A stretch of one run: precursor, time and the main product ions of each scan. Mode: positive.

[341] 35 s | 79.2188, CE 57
63.9983 100
61.0112 23
62.0191 7
62.9905 4

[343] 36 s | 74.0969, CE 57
74.0970 100
57.0705 1
56.0502 1

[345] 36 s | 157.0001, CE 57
79.0217 100
63.9983 22
61.0113 6

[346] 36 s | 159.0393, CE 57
81.0175 100
79.0218 96
63.9983 21
65.9942 20
61.0112 6
63.0072 5
80.0252 2

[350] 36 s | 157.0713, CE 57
79.0218 100
63.9984 20
61.0113 5

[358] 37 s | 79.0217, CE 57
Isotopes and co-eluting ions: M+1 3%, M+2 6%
63.9983 100
79.0217 86
61.0112 23
62.0191 7
62.9905 4

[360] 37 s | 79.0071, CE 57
63.9983 100
61.0112 22
62.0191 7
62.9905 4

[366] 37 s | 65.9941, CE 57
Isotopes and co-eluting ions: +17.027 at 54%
65.9941 100
64.9861 11

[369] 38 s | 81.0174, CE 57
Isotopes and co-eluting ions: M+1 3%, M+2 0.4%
65.9941 100
81.0175 87
63.0070 24
64.0149 7
64.9863 4

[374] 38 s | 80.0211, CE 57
63.9983 100
65.0017 83
64.9978 65
62.0146 40
80.0210 38
62.0107 15
63.0224 12
63.0185 4
62.9905 4

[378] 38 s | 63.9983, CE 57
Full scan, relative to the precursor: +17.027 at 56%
63.9983 100
59.9670 8

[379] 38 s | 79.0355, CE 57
63.9983 100
61.0112 22
62.0191 7
62.9905 4

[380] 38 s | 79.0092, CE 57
63.9983 100
61.0112 22
62.0191 7
62.9905 4

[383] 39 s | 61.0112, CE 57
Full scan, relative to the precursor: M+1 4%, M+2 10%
61.0112 100
59.9671 4

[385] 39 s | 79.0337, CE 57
63.9983 100
61.0112 23
62.0191 7
62.9905 4

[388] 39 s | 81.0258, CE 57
65.9941 100
63.0070 23
64.0148 8
64.9863 4

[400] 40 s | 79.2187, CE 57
63.9983 100
61.0112 22
62.0190 7
62.9905 4

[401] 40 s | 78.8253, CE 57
63.9983 100
61.0112 22
62.0190 7
62.9905 4

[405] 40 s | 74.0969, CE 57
74.0970 100
57.0705 1
56.0503 1

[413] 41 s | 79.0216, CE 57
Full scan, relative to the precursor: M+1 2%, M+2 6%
63.9983 100
79.0217 91
61.0112 23
62.0191 7
62.9905 4

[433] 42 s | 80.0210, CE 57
63.9983 100
65.0017 83
64.9977 65
62.0146 40
80.0209 40
62.0106 15
63.0224 13
63.0184 4
62.9906 4

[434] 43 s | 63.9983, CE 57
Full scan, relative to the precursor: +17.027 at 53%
63.9983 100
59.9671 8
53.4386 2
52.7062 2

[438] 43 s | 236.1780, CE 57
86.0969 100
87.1002 51
58.0657 11
59.0691 3

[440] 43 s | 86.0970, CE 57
86.0969 100
58.0657 39
69.0340 37
68.0500 8
69.0705 3

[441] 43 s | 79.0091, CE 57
63.9983 100
61.0112 23
62.0191 7
62.9905 4

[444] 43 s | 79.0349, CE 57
63.9983 100
61.0112 23
62.0190 7
62.9905 4

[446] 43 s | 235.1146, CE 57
86.0969 100
58.0657 10

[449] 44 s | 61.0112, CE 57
61.0112 100
54.5534 1

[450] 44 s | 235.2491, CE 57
86.0969 100
58.0658 9

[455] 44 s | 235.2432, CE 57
86.0969 100
58.0657 9

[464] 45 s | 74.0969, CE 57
74.0970 100
56.0501 1
57.0705 1

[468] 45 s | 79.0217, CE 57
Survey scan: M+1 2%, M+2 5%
63.9983 100
79.0217 94
61.0112 24
62.0191 7
62.9905 4

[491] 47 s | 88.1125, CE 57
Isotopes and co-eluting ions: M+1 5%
88.1125 100
71.0497 14
70.0657 12

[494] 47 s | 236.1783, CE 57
86.0969 100
87.1001 53
58.0657 9
59.0691 2

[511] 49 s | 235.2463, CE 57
86.0969 100
58.0657 8

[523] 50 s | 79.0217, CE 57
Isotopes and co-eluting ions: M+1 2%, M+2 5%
63.9983 100
79.0217 96
61.0113 24
62.0191 7
62.9905 4

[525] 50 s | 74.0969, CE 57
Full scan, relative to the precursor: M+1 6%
74.0970 100
56.0501 1
57.0705 1

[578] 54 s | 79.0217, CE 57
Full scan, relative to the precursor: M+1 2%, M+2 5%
63.9983 100
79.0217 97
61.0113 24
62.0191 8
62.9905 3

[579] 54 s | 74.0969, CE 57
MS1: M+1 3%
74.0970 100
56.0502 1
57.0705 1

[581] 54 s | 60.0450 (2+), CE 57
60.0450 100
106.4310 1
96.2197 1
120.0982 1
50.3801 1
67.5562 1
110.9305 1
104.7294 1
106.2533 1
54.9315 1

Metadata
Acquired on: Thermo Q Exactive HF hybrid Orbitrap
Sample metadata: treatment: Lidocaine; run type: medium control; dose: 20 µM; material: bacterial growth medium; medium: Brain Heart Infusion; chromatography: HILIC; ACQUITY UPLC BEH Amide (150 x 2.1mm,1.7um)
Data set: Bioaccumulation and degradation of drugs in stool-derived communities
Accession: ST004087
